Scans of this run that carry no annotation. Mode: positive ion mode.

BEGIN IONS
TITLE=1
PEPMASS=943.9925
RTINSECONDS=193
943.991 100
424.469 10
902.006 6
480.478 5
902.989 5
507.493 5
421.475 4
720.403 4
377.967 3
489.901 3
599.426 3
324.996 3
508.042 3
918.997 3
END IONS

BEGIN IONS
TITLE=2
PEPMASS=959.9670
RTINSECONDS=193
957.996 100
779.958 17
582.110 16
958.325 15
949.636 14
765.832 13
809.931 13
568.936 13
956.708 13
498.506 12
741.908 11
916.123 11
536.699 11
574.922 11
END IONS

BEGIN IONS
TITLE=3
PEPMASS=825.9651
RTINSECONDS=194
825.969 100
822.023 15
691.755 7
642.995 6
695.949 6
391.018 5
492.828 5
423.742 5
356.948 5
808.666 4
587.384 4
565.953 4
498.787 4
216.964 4
END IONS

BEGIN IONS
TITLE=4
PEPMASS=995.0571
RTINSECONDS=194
922.012 100
923.017 37
480.507 16
533.516 14
738.112 13
752.859 12
638.792 12
172.061 11
242.088 11
451.480 10
205.079 10
922.078 10
595.925 10
860.162 9
END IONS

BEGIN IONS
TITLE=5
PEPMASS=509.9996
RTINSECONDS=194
395.485 100
480.490 36
354.949 35
424.470 32
368.971 31
359.244 26
446.005 24
431.111 23
459.178 22
422.201 22
367.018 21
279.984 19
433.489 19
341.027 19
END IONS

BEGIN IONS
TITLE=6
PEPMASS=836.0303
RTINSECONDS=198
807.995 100
836.041 74
643.826 13
464.205 12
598.790 11
257.989 11
356.152 10
635.774 10
809.014 8
555.888 8
456.053 8
408.955 8
719.966 7
405.839 7
END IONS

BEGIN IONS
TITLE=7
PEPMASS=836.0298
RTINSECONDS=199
836.026 100
808.004 98
598.913 16
347.914 15
511.020 15
418.855 14
384.891 13
673.907 13
612.779 13
737.303 11
302.860 11
612.138 11
511.924 11
745.808 10
END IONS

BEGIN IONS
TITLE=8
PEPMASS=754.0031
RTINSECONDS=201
711.954 100
713.949 41
579.924 12
454.096 11
712.968 11
624.813 8
514.159 8
421.956 7
373.861 7
470.912 6
697.200 6
312.979 6
534.823 6
569.942 6
END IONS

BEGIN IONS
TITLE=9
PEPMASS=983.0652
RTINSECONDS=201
922.007 100
923.031 16
944.002 11
414.921 9
762.752 8
820.822 8
443.060 8
755.956 8
755.839 7
498.478 7
941.020 7
480.969 7
911.402 7
922.109 7
END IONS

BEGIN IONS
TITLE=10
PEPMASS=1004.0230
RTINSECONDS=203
943.991 100
945.018 21
227.041 8
726.795 8
527.781 8
558.027 8
547.503 8
480.465 8
921.991 7
510.527 7
626.954 7
578.864 7
694.828 7
328.990 7
END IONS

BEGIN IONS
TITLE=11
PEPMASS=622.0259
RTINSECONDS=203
622.029 100
269.134 11
236.031 11
389.050 11
378.922 11
587.146 9
356.208 8
476.443 8
252.943 8
459.322 8
466.906 8
494.004 7
355.913 7
441.215 7
END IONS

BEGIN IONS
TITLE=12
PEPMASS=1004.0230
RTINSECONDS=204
943.992 100
945.000 20
922.005 17
813.943 12
997.979 12
610.097 11
837.889 11
433.069 11
449.934 11
772.702 11
697.741 10
352.241 10
448.895 10
528.945 9
END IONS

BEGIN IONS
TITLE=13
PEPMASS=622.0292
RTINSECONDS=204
477.999 100
488.960 88
290.929 84
403.022 79
246.905 77
482.880 72
173.012 66
229.923 62
378.845 58
543.310 58
420.905 57
437.985 57
475.985 51
331.014 48
END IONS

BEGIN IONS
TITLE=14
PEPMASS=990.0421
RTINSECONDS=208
922.003 100
424.475 17
737.177 15
636.845 14
533.517 14
945.025 13
584.779 13
487.011 12
685.134 11
822.020 10
529.014 10
539.648 10
804.898 10
758.687 10
END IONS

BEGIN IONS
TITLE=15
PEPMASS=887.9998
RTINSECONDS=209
843.969 100
268.927 24
723.379 24
340.929 24
391.321 20
363.030 19
317.109 18
450.891 17
227.092 16
564.950 16
489.105 15
814.607 14
511.094 14
584.927 14
END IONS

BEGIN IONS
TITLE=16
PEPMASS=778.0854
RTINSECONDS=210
693.985 100
534.887 14
539.999 13
561.973 12
485.798 12
483.270 10
548.525 9
614.913 9
718.974 9
602.838 9
616.912 9
543.724 9
735.946 9
620.910 8
END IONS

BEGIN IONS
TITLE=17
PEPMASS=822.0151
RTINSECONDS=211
822.015 100
657.744 15
615.470 13
537.094 12
420.856 12
269.010 12
666.932 11
644.931 11
692.092 11
588.969 11
688.854 10
354.950 10
568.035 10
354.795 10
END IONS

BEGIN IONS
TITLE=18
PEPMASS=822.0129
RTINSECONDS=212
822.013 100
707.841 26
257.069 20
633.957 17
552.961 16
578.993 15
314.964 14
414.784 14
767.498 14
679.824 14
566.218 14
634.914 14
717.001 14
487.179 13
END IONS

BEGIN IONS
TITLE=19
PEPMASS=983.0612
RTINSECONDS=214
922.006 100
923.013 23
702.812 11
603.990 10
464.850 10
722.711 10
762.632 9
717.768 9
657.747 8
691.736 8
817.821 8
569.991 7
762.729 7
727.651 7
END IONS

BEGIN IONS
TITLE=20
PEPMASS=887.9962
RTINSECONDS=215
843.986 100
844.969 31
446.025 18
763.263 16
506.907 16
559.828 15
625.008 15
498.810 15
746.125 15
217.086 14
468.190 14
825.973 13
749.214 13
608.927 13
END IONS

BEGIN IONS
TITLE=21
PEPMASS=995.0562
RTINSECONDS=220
922.010 100
923.014 28
923.063 21
535.017 15
924.038 12
532.008 12
640.720 12
542.529 11
305.021 11
536.968 11
813.281 10
596.837 9
674.679 9
810.823 9
END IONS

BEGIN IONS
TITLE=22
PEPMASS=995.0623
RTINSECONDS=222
922.001 100
688.659 21
549.715 20
419.451 20
196.133 17
531.494 16
612.929 15
581.840 15
415.010 14
923.009 14
518.185 14
732.976 13
708.754 13
304.836 12
END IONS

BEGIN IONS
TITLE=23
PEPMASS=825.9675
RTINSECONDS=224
825.972 100
822.017 7
337.913 4
632.743 4
581.930 4
268.965 4
642.883 4
822.216 4
290.939 3
603.389 3
754.083 3
693.949 3
619.855 3
392.127 3
END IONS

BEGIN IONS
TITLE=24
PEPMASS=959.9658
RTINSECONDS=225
957.991 100
698.083 11
622.988 10
360.878 9
375.893 9
701.243 8
384.828 8
692.919 8
810.822 8
444.015 7
603.791 7
770.930 7
808.926 7
807.104 7
END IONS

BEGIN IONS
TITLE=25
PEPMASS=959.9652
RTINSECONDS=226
958.000 100
354.962 12
397.003 10
499.664 10
630.684 10
674.552 10
648.717 9
820.838 9
770.729 8
776.742 7
668.714 7
318.969 7
552.853 7
724.913 7
END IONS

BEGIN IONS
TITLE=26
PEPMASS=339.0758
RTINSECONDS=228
339.073 100
273.097 64
218.016 52
201.052 33
173.057 28
184.001 25
198.020 18
170.053 17
219.103 14
211.075 14
238.085 14
185.011 12
256.265 12
307.057 12
END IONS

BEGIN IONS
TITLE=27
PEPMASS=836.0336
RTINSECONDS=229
808.006 100
836.029 57
809.007 27
285.043 14
364.986 14
511.950 13
808.076 13
570.769 13
632.709 11
697.101 11
383.009 10
762.575 10
340.913 9
608.139 9
END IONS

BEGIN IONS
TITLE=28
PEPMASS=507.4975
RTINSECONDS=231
395.477 100
368.972 71
341.237 69
394.059 51
478.975 49
480.993 49
253.104 49
313.205 49
245.930 48
365.774 42
375.023 42
448.209 42
209.189 39
498.500 38
END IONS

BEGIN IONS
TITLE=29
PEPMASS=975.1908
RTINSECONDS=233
355.045 100
356.045 15
333.064 12
END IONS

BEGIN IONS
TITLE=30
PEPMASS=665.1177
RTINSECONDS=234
355.044 100
645.114 66
333.070 31
367.042 22
385.053 22
356.055 19
474.284 17
355.176 16
393.038 15
495.960 15
647.123 15
286.953 14
334.067 13
397.054 13
END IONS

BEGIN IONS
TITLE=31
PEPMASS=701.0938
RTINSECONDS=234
355.045 100
333.064 44
334.067 12
356.048 11
373.055 8
357.046 6
367.033 5
385.055 5
662.084 5
349.031 4
660.110 4
END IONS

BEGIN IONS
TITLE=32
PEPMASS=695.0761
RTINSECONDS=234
659.098 100
385.048 67
660.097 39
367.038 34
333.056 27
681.086 18
403.051 15
584.052 14
423.048 14
389.012 13
349.023 13
431.471 12
338.056 10
399.984 10
END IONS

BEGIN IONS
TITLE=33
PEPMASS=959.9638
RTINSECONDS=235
957.989 100
333.064 24
498.494 9
860.510 8
609.822 8
507.487 7
813.047 6
319.153 6
515.952 6
825.147 6
651.059 6
443.460 5
547.885 5
367.033 5
END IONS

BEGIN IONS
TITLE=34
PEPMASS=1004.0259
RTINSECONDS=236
943.991 100
944.987 33
922.029 25
590.040 18
923.002 18
946.011 16
995.913 15
693.829 14
753.857 14
313.084 14
672.749 13
795.760 13
818.951 13
743.170 13
END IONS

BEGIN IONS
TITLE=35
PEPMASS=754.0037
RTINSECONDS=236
711.959 100
713.954 37
712.963 13
714.966 12
711.037 11
448.010 11
579.325 11
561.931 10
648.711 9
524.964 9
456.914 9
494.994 8
291.214 8
579.942 8
END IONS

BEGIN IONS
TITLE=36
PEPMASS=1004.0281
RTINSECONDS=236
943.987 100
945.001 24
476.079 14
636.836 13
868.873 13
287.892 13
813.779 13
668.696 12
797.883 12
701.826 11
708.112 11
655.983 11
464.563 10
473.981 10
END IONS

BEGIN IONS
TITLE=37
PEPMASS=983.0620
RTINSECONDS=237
922.008 100
923.009 18
501.380 15
711.063 13
924.049 12
331.974 10
943.968 9
648.300 8
904.976 8
657.771 7
923.990 7
919.816 7
815.925 7
207.055 7
END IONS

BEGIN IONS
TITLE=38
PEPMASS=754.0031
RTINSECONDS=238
711.955 100
713.969 24
712.984 20
433.049 11
480.031 10
402.035 10
297.253 10
344.217 9
704.148 9
416.732 9
562.698 8
429.910 8
538.637 8
616.900 8
END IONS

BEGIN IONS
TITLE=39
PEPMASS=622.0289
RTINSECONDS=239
622.025 100
540.010 23
558.004 22
425.446 18
209.118 16
312.975 16
478.980 14
289.957 13
392.808 11
525.105 10
504.990 10
278.911 9
335.224 9
555.261 9
END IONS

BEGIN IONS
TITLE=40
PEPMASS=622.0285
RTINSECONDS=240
622.027 100
540.003 32
438.950 12
314.128 11
534.925 11
364.881 11
269.926 10
335.003 10
221.022 9
377.250 9
441.692 9
354.974 9
404.033 9
309.785 8
END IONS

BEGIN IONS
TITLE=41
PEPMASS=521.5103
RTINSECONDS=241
424.469 100
498.486 55
386.478 38
433.479 29
379.015 29
451.993 24
309.990 23
370.953 23
444.896 21
338.112 21
463.690 21
442.489 20
466.990 20
453.488 20
END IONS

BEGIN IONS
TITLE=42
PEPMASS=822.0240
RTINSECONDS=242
822.013 100
333.060 12
390.712 12
442.972 11
521.430 11
693.973 11
587.495 11
684.588 10
577.972 10
579.951 10
650.896 10
270.073 9
502.053 8
557.870 8
END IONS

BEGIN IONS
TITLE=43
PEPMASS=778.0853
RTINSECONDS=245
693.996 100
694.990 32
506.075 13
296.950 12
281.176 12
602.995 11
426.878 10
412.925 10
504.970 10
616.694 9
530.901 9
758.659 9
403.867 8
677.949 8
END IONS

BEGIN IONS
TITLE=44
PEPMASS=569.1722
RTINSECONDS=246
291.088 100
399.130 53
398.124 47
279.090 25
275.047 16
196.112 16
420.037 14
342.994 12
294.036 11
423.467 11
228.128 11
204.039 11
399.953 11
335.169 10
END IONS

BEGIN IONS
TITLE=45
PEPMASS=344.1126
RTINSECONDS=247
316.078 100
298.070 93
317.083 43
299.067 17
170.924 13
258.186 13
188.822 12
332.224 11
257.056 11
215.086 11
276.879 10
272.918 10
235.047 9
239.093 6
END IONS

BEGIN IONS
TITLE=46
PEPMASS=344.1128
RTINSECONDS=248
316.089 100
298.071 98
299.075 28
243.095 23
230.080 18
317.094 14
282.078 12
317.011 11
190.865 11
338.766 10
298.185 5
END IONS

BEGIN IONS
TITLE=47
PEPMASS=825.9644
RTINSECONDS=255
825.970 100
822.023 11
608.417 7
823.025 7
702.797 6
528.379 6
582.921 5
684.723 5
612.769 5
665.844 4
470.969 4
567.022 4
447.969 4
565.025 4
END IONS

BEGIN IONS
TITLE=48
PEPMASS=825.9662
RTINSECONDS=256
825.968 100
823.011 10
822.030 8
415.143 7
429.215 6
585.095 4
598.728 4
692.969 3
316.931 3
384.920 3
805.043 3
297.016 3
489.059 3
458.910 3
END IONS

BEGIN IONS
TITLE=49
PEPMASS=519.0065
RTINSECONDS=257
424.474 100
395.485 95
517.002 38
507.494 34
432.483 31
454.933 30
386.421 30
209.121 29
435.160 29
416.022 28
480.952 28
368.958 27
272.084 25
480.489 24
END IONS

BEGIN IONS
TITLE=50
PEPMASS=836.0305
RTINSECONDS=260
836.035 100
807.995 71
809.009 22
676.014 13
307.949 11
556.940 9
779.013 9
278.003 9
486.093 9
784.044 8
667.488 8
562.879 8
358.947 8
788.242 8
END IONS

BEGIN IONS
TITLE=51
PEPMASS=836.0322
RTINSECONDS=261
836.034 100
807.999 90
500.954 20
602.847 20
601.158 18
602.774 17
808.987 16
754.004 16
621.920 15
536.221 14
333.007 14
449.009 13
608.592 13
555.948 13
END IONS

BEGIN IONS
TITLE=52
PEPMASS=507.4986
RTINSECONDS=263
498.492 100
451.494 50
424.474 38
439.106 36
404.486 32
448.172 30
442.488 29
433.470 28
432.890 26
368.994 26
227.038 25
340.944 24
386.469 24
480.480 21
END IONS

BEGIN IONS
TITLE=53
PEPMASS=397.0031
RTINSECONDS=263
220.026 100
204.030 86
206.028 19
188.978 17
267.994 15
190.015 15
207.034 15
272.077 14
198.944 14
269.904 14
274.900 13
228.180 12
260.996 12
311.135 12
END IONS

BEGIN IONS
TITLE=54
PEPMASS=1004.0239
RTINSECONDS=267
943.989 100
945.016 20
725.355 14
354.994 13
768.167 12
946.006 12
462.905 12
465.007 12
274.135 11
829.981 11
515.149 11
806.912 11
815.976 11
402.998 11
END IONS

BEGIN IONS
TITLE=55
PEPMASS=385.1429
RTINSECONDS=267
198.101 100
214.095 73
204.045 35
199.103 18
200.116 18
308.051 15
215.099 14
222.889 13
341.205 13
269.024 12
229.134 11
377.251 11
202.132 10
341.237 9
END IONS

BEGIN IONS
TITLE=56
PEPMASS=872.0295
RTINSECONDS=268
829.984 100
831.004 21
521.071 18
247.975 16
348.932 16
485.185 15
506.837 14
588.175 12
671.721 12
669.034 12
509.941 12
662.975 12
478.377 12
748.782 11
END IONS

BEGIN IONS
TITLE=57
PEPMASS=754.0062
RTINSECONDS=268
711.960 100
713.946 35
299.155 10
408.928 9
241.007 8
407.057 8
503.106 8
665.724 8
640.940 8
624.734 7
594.863 7
266.777 7
651.595 7
365.125 7
END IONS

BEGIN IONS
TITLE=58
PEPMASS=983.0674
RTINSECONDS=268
922.011 100
923.037 24
844.994 18
787.134 17
788.889 14
654.429 13
924.022 13
632.906 11
829.011 11
507.503 10
627.692 10
453.031 10
432.399 9
717.031 9
END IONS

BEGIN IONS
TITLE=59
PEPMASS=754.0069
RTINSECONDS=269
711.961 100
713.956 51
712.967 37
462.981 14
559.934 12
685.635 11
237.157 11
440.139 10
505.916 10
288.932 10
507.069 10
676.038 9
298.944 9
536.997 9
END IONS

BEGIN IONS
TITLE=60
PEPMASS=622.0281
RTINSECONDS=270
622.032 100
498.963 12
539.995 11
232.960 10
299.902 9
331.952 9
204.888 8
415.859 8
455.982 8
421.873 8
307.010 8
558.762 8
523.011 8
478.801 7
END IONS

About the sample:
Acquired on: maXis
Run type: standard
Method: C18 reversed phase, ESI, maXis Q-TOF
Dataset: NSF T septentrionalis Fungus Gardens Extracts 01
